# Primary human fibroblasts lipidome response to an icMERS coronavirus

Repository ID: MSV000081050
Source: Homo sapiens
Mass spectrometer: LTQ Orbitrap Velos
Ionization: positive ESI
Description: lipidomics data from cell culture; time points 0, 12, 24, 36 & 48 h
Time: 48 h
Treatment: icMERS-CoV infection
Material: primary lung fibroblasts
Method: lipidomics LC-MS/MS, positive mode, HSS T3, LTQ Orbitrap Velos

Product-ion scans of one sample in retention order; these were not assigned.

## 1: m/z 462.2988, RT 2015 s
ProductMz;Height [%]
120.9819;8
137.0008;33
138.9926;13
162.0087;94
163.0038;29
178.0273;100
179.0352;58

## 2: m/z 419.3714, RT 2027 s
ProductMz;Height [%]
115.0624;5
130.9288;26
133.1025;12
149.0007;45
166.9938;41
275.1751;6
293.2059;5
309.3503;21
327.3915;51
345.3180;11
363.1443;4
374.3839;5
401.4074;100
419.3760;14

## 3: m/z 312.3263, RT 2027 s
ProductMz;Height [%]
97.1007;1
213.8492;1
253.1903;1
253.8902;6
271.9024;1
312.3257;100

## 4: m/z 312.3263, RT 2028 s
ProductMz;Height [%]
83.0678;5
86.0839;5
118.0955;9
152.0419;6
158.1819;7
171.0735;10
178.1903;6
194.1289;6
195.1735;4
200.9010;7
205.1610;4
213.2167;12
214.2400;12
225.0417;10
238.2528;4
252.2044;10
253.2108;12
254.0555;9
254.9616;9
256.9102;13
269.2877;10
270.2549;6
271.1674;12
276.2178;34
294.2986;100
295.3254;12
297.3471;4

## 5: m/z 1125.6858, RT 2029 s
ProductMz;Height [%]
295.7202;20
511.5062;18
720.3925;24
741.5777;24
752.7409;11
768.6803;16
793.4993;11
809.5448;9
818.8210;41
819.7407;93
839.7920;13
869.7004;14
870.6783;16
905.7227;12
923.2975;23
941.5136;9
943.9756;35
949.5162;16
980.5829;10
987.8436;9
1021.8101;11
1040.7529;100
1065.9900;29
1068.8514;25
1084.5371;9
1107.6865;49
1109.1642;33
1112.7563;17

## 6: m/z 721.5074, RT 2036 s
ProductMz;Height [%]
184.0191;100
184.9953;10
382.9658;12
414.4702;16
415.4072;10
457.3104;11
473.9238;12
478.2335;12
527.5233;12
575.5297;12
606.5718;27
610.7828;11
616.3389;11
617.4400;10
622.3697;11
623.6008;10
636.4924;84
637.4076;12
659.4551;11
660.6372;13
663.4214;22
677.1666;11
686.6398;23
690.5278;33
703.4645;100
704.3504;17
705.6777;12
712.4664;13

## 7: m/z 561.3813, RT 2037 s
ProductMz;Height [%]
295.2276;19
305.3315;10
361.3684;8
397.1958;10
409.4155;8
421.3763;8
428.2309;9
433.6832;12
438.0055;31
466.2523;15
475.9671;26
477.2151;17
481.6768;10
501.4607;37
502.4227;12
503.4363;32
504.1986;9
515.5635;10
516.6146;15
518.9527;20
525.4438;19
526.4366;11
531.3332;29
532.3795;27
536.0823;16
543.5682;100
544.4862;33
553.0178;23

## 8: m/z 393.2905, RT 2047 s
ProductMz;Height [%]
71.0940;9
113.0555;30
114.1382;8
115.1293;7
123.0315;9
137.1727;9
141.1154;7
149.0302;70
150.0187;46
150.9911;32
165.0505;9
167.0429;6
168.0410;8
225.2199;7
262.2240;11
263.1927;8
280.2354;57
281.1653;100
295.2254;8
309.0748;15
311.2091;8
319.2436;7
333.2136;9
335.3911;36
337.1949;19
351.4057;15
375.3785;83
376.3736;68

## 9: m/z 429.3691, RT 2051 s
ProductMz;Height [%]
208.9640;6
217.1529;8
281.3018;8
293.2960;5
310.3841;5
311.3289;23
315.2962;5
318.9940;61
319.8946;9
341.0559;100
342.1765;13
345.1456;9
359.1066;17
360.2272;6
366.3235;6
369.2920;13
371.1568;24
373.3628;5
383.2932;4
384.3348;12
387.3223;7
388.4539;10
393.2528;6
401.4198;4
402.0793;8
411.3736;55
412.3719;16
420.3702;7

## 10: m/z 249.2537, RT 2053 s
ProductMz;Height [%]
118.1390;34
132.0635;100
161.1377;5
176.2149;4
231.2107;12

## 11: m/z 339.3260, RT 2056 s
ProductMz;Height [%]
80.9659;20
85.9983;10
95.0672;44
97.0495;21
109.0554;12
123.0786;16
137.1337;14
149.1187;23
165.1292;18
171.0654;13
177.2153;10
183.0730;22
213.1773;21
221.2380;13
225.2688;63
226.2614;12
254.0226;25
254.9932;23
268.3333;11
277.3362;13
279.2933;31
280.0750;12
281.3092;15
283.2672;48
293.2506;20
303.3719;100
307.3610;23
322.3607;11

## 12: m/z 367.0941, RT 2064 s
ProductMz;Height [%]
137.1673;5
139.1663;4
164.9981;5
191.2223;6
198.2172;6
205.1733;5
254.2979;10
281.2635;4
283.3403;4
307.1400;14
309.0638;100
310.3251;7
311.3674;11
321.3354;5
331.3772;22
340.2254;29
348.3766;5
349.4051;84
350.4293;7

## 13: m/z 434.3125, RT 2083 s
ProductMz;Height [%]
127.0701;7
159.0169;8
184.1841;8
205.2000;10
209.1049;8
211.0634;17
226.2390;12
253.2632;14
283.2919;9
302.0757;7
318.3567;8
321.0113;62
323.0809;50
324.3420;12
325.0518;22
348.9958;12
350.3961;10
352.3617;9
371.2705;8
373.9814;25
375.2335;7
378.3515;13
390.2469;10
398.1020;19
406.4185;9
415.4711;10
417.4664;100
425.9200;13

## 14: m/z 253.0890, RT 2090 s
ProductMz;Height [%]
125.1012;6
136.9178;9
139.1408;8
177.1030;6
193.1471;7
194.0665;7
195.0787;16
209.2534;8
211.1983;19
225.1842;5
235.1773;100
236.2737;9

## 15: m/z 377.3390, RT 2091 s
ProductMz;Height [%]
113.0051;6
139.0808;7
150.9131;8
152.1087;8
165.1554;8
167.0855;9
195.1859;17
235.2184;8
247.1300;16
249.3155;7
261.2488;15
275.2973;10
289.2471;6
291.9814;10
293.0937;32
294.8682;7
304.2741;8
305.3741;11
317.2094;25
318.2111;13
319.2826;39
331.3275;19
334.0913;7
335.2586;9
336.3369;8
341.3092;11
359.3803;100
360.3639;52

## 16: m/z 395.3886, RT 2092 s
ProductMz;Height [%]
95.0723;5
109.1376;9
111.0925;8
123.1531;7
125.1334;6
137.0478;6
151.1011;8
163.0634;5
193.2026;5
205.2284;5
233.2477;5
251.2466;9
329.3153;4
335.3650;9
359.4211;15
377.4109;100
378.4069;7

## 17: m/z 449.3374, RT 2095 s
ProductMz;Height [%]
142.0593;6
180.1811;4
290.1917;7
319.1821;4
335.4161;4
359.3908;4
361.4432;8
376.2791;9
385.7955;8
389.4778;13
391.4272;8
393.0306;5
405.2188;10
407.3424;11
413.4649;11
431.4093;100
438.0326;7

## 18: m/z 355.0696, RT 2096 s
ProductMz;Height [%]
97.1025;5
123.0719;4
135.0839;5
156.1037;6
163.0205;4
191.1519;4
243.1389;8
255.3030;10
267.0713;100
269.1356;4
270.8211;7
281.1992;6
285.1296;32
295.3042;7
299.3233;26
308.0925;5
310.1873;4
312.3668;6
313.2559;5
324.4010;5
337.2914;33

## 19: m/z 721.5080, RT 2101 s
ProductMz;Height [%]
184.1262;100
235.1712;37
432.8469;23
437.3967;21
543.2057;16
554.4871;31
559.2188;18
578.6277;25
597.7534;22
598.7418;26
606.7524;29
623.6219;23
633.0707;23
636.3647;71
637.2428;23
639.1623;31
645.6650;18
661.6417;29
663.6992;39
665.3119;29
671.5960;16
677.0367;39
678.3386;46
680.0159;31
693.7559;26
699.6306;30
703.3467;90
704.6548;39

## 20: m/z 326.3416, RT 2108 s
ProductMz;Height [%]
69.0461;5
70.0694;9
85.0752;6
113.0371;4
128.1205;6
133.0336;14
169.1422;5
175.0913;10
221.1200;5
243.1888;10
249.2641;4
251.0553;100
251.9453;18
253.2655;14
259.2558;6
267.1468;17
268.2974;18
281.3317;12
282.2541;5
285.2121;10
297.3535;6
299.3473;7
309.2536;32
310.2792;7
318.8130;10

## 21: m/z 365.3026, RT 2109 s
ProductMz;Height [%]
125.0857;4
153.0865;7
269.2069;6
277.2035;6
280.0070;5
281.1163;6
305.2625;7
307.2881;5
309.3425;11
319.3414;8
321.1837;6
324.0445;4
329.3546;11
347.3142;100
348.2392;6

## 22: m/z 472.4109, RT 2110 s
ProductMz;Height [%]
176.9238;9
211.2575;11
214.0986;8
270.1676;10
310.3427;8
329.2144;11
344.2824;9
345.3951;8
346.2532;12
380.2635;11
386.1844;22
387.3144;30
399.2531;12
407.3759;13
413.3121;10
414.4309;15
415.2140;18
416.4143;15
417.3369;69
427.4464;41
429.2863;21
433.9445;9
449.7620;11
454.3719;100
455.3464;41
456.2122;14
461.1666;14
463.8234;14

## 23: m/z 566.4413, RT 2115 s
ProductMz;Height [%]
257.2579;13
296.1233;11
313.3698;10
370.1591;11
379.4610;9
396.4702;12
409.3483;13
453.4389;9
477.6956;8
488.5178;7
489.5775;8
492.0980;7
496.9046;8
502.7076;7
506.4523;24
507.4457;27
508.5557;16
510.4920;9
511.4999;33
521.6194;16
523.2916;7
530.5334;11
531.6038;31
534.2628;15
539.5336;11
548.5178;88
549.5383;100
558.5874;10

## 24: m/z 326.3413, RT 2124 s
ProductMz;Height [%]
69.0808;25
70.0456;12
88.0433;5
111.1381;5
175.1652;7
183.2009;10
207.1619;4
211.1690;5
220.1924;5
241.1072;6
245.1925;5
251.0013;100
253.2238;10
256.3082;41
262.9939;4
266.2809;18
267.1677;16
268.2800;11
269.1769;12
270.2952;7
282.8329;5
290.3382;12
298.3595;7
308.2753;42
318.3587;12

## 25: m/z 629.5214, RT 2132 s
ProductMz;Height [%]
363.2737;2
431.3364;19
461.3348;2
475.3990;8
487.3984;2
517.3970;33
543.4614;7
614.4987;2
629.5222;100

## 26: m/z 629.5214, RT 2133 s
ProductMz;Height [%]
431.3636;24
461.3343;5
475.4369;7
487.4383;8
517.4300;100
518.4481;6
543.4997;16

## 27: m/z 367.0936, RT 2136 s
ProductMz;Height [%]
95.0851;71
97.1009;100
100.9329;28
109.1009;70
111.1165;63
123.1166;65
128.9540;45
129.0909;59
137.1326;63
151.1481;41
163.1481;38
307.3058;35
349.3102;31
349.3447;42
356.0966;30

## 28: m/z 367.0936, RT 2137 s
ProductMz;Height [%]
109.1024;4
111.0667;8
123.0886;9
137.1065;11
139.0628;6
151.1346;5
157.1895;4
163.1515;7
207.1448;5
267.3173;6
282.2158;5
309.0779;76
311.1079;12
339.3056;7
340.1669;27
348.4135;17
349.3484;100
350.2995;5

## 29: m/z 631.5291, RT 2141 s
ProductMz;Height [%]
431.3348;1
432.3397;4
433.3424;3
475.3993;1
476.4034;2
477.4052;1
489.4048;1
517.3986;2
518.4000;11
519.4028;13
544.4645;2
545.4663;3
558.4811;1
616.5052;1
631.5289;100

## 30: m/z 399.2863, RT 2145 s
ProductMz;Height [%]
93.0381;5
117.0369;5
128.9532;9
199.0727;34
201.1637;6
228.7872;4
262.0536;5
304.7865;5
340.8826;7
381.3131;10
399.2882;100

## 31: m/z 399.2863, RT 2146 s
ProductMz;Height [%]
199.0903;17
255.1994;16
273.1676;8
299.1740;100
353.3592;4
381.4551;28
382.4669;6

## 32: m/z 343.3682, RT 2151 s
ProductMz;Height [%]
104.9767;28
122.1031;6
171.0037;15
175.2126;16
185.1770;16
187.0260;7
201.2365;9
211.1431;10
223.1299;10
225.1414;9
233.2664;25
243.1945;71
247.3058;9
251.2850;8
268.9080;17
283.2140;79
284.9767;7
297.3651;22
298.2608;17
302.0668;16
311.3546;11
324.3691;12
325.3645;100

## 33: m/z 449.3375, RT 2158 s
ProductMz;Height [%]
123.1319;12
153.0743;9
161.1300;4
193.2111;7
221.2288;4
293.1235;13
361.3279;7
365.3221;5
375.3210;9
377.4589;7
386.1716;5
389.4321;60
391.7182;10
393.3783;5
404.3339;7
405.2902;9
407.3902;11
412.9223;5
421.3443;5
428.9212;4
431.5016;100
432.3898;10
433.2161;6
438.3339;8

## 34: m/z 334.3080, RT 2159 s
ProductMz;Height [%]
109.1088;7
125.0661;7
143.0440;8
163.0537;10
202.1362;38
222.1795;25
231.2766;13
248.0110;28
249.2910;15
273.9042;11
277.0899;11
278.1544;32
279.2033;9
316.3311;100
317.1006;22
320.2304;12

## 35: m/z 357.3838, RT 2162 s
ProductMz;Height [%]
139.0186;5
140.9994;8
162.9808;20
175.1353;7
181.1606;6
193.2183;5
197.1232;9
198.1609;5
205.1706;7
209.0798;5
211.0707;8
217.1606;10
235.2513;5
241.1212;5
247.0041;10
269.0504;11
273.2811;11
275.2719;4
297.1952;5
301.3617;12
312.3332;97
312.9344;6
313.8730;4
326.9024;9
339.3246;100
340.2746;73
341.3940;11
349.3019;12

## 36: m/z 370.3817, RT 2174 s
ProductMz;Height [%]
95.0853;4
109.1006;6
211.2070;5
296.3278;4
323.3289;5
352.3571;100
361.9710;4

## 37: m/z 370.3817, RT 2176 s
ProductMz;Height [%]
167.2068;6
352.4273;100
353.3725;17
355.2313;10

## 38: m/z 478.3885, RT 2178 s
ProductMz;Height [%]
102.0465;7
192.1537;4
204.0785;9
263.2507;4
270.1346;4
279.3328;6
307.3064;4
310.2917;5
364.2960;4
370.1679;5
371.1870;14
391.4316;5
393.0793;7
393.7503;11
418.2097;13
419.3448;16
420.3515;25
422.2701;7
432.6866;17
434.4718;5
439.8468;6
442.4527;4
443.5168;5
451.2730;4
453.1603;10
460.4314;84
461.4226;100
462.7371;8

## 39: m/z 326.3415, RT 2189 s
ProductMz;Height [%]
128.9533;1
164.9206;1
215.0709;1
224.9789;2
266.0039;1
266.9883;4
326.3416;100

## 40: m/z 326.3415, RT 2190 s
ProductMz;Height [%]
107.9455;5
164.0110;6
168.1751;4
174.9341;21
177.1324;5
203.1338;6
226.1143;5
239.1533;6
250.9578;100
258.0616;7
265.9921;16
267.1544;11
270.3022;5
282.9980;4
284.1070;13
284.9723;7
298.3010;12
308.3124;57
309.2685;27
318.3263;12

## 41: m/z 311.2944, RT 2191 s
ProductMz;Height [%]
95.0504;5
135.0850;8
137.1642;4
165.1286;6
185.2020;5
227.1115;8
237.2702;7
241.2570;6
251.2443;10
252.2397;11
253.2544;7
255.2845;7
269.2521;6
275.2766;20
293.2753;100
294.0062;5

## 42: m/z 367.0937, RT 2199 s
ProductMz;Height [%]
95.1327;4
109.1472;5
111.1111;5
123.1444;10
137.0137;8
149.1927;9
151.1026;5
152.9819;4
163.2003;6
233.2043;5
267.2271;6
268.2601;7
280.2703;4
291.3568;5
307.2376;8
309.1122;65
311.3374;10
335.3459;6
339.3502;6
340.0865;19
349.3092;100

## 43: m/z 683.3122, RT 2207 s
ProductMz;Height [%]
623.4028;4
625.5416;7
664.3113;8
665.8284;32
666.4519;100

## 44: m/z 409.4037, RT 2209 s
ProductMz;Height [%]
95.0428;6
109.1017;4
111.0619;5
123.0728;6
125.1344;5
137.0073;8
139.1778;5
151.1359;18
165.1704;10
191.1715;5
193.1704;4
207.1883;7
209.0417;4
349.3451;8
351.2173;7
353.3529;8
364.4131;7
365.4085;8
367.2829;6
391.4217;100
392.3670;9

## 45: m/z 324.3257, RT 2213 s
ProductMz;Height [%]
107.0985;10
111.0934;11
139.1546;16
156.1649;7
165.0855;7
170.1320;10
179.2191;8
198.2337;16
206.1856;8
210.1768;14
222.2076;11
237.2542;10
240.2190;11
253.0566;12
255.1256;7
257.2715;11
264.2182;36
265.0366;27
267.2894;14
268.2002;36
275.2950;18
281.1862;9
282.2445;16
283.1985;21
289.3054;19
293.2764;57
306.3361;100
307.2396;92

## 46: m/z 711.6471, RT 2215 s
ProductMz;Height [%]
237.2028;20
274.0248;27
339.2766;30
364.3361;18
367.2151;59
407.1240;16
525.4329;22
528.2265;28
549.4058;32
579.5911;18
583.4017;25
587.7831;82
588.6734;35
614.7876;48
627.3913;43
629.4402;17
635.6942;19
649.6313;17
652.4278;85
653.6241;71
656.4639;17
665.4316;19
666.3480;21
667.5159;16
689.3413;19
693.3504;62
694.6039;100
703.2205;90

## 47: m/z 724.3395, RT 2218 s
ProductMz;Height [%]
310.3395;17
314.0120;17
364.2566;27
377.3303;16
425.4273;21
558.4399;19
578.6411;17
581.7773;18
583.6517;16
595.6024;17
599.6830;99
600.7048;77
626.6149;64
637.6245;24
639.3993;63
640.3557;29
643.3116;19
648.7816;33
661.9519;17
663.9310;18
664.6036;37
665.6646;42
677.6238;18
681.9047;28
691.7361;16
697.5898;19
706.5901;100
707.6137;35

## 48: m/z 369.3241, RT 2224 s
ProductMz;Height [%]
309.2005;5
351.3619;100

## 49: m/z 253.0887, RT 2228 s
ProductMz;Height [%]
59.0906;16
123.1273;7
125.0459;10
128.9820;4
141.0714;4
149.1134;12
151.0355;10
175.1774;6
177.0540;5
180.1714;6
193.1391;10
194.9632;31
197.1070;7
207.1911;23
211.0743;27
217.2443;16
221.2133;7
235.2344;100
236.2625;7

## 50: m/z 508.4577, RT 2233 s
ProductMz;Height [%]
128.9533;9
133.0858;100
142.8606;9
151.0973;9
154.8706;9
177.1130;15
232.7849;9
239.1493;41
244.0191;9
271.7598;8
434.2326;7
452.3054;8
491.4189;10

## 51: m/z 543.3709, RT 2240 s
ProductMz;Height [%]
133.1165;6
150.9251;15
208.9392;6
218.9189;7
227.0234;5
242.8114;8
255.1817;5
292.2400;6
319.8421;9
388.3369;12
410.3241;5
411.3642;5
421.5050;5
436.8957;9
458.3520;5
462.3702;10
485.3954;18
487.4458;6
496.3949;35
498.9283;6
505.0379;16
507.5098;9
508.4453;27
515.7304;8
516.9603;6
525.4657;100
526.4899;92
535.1250;12
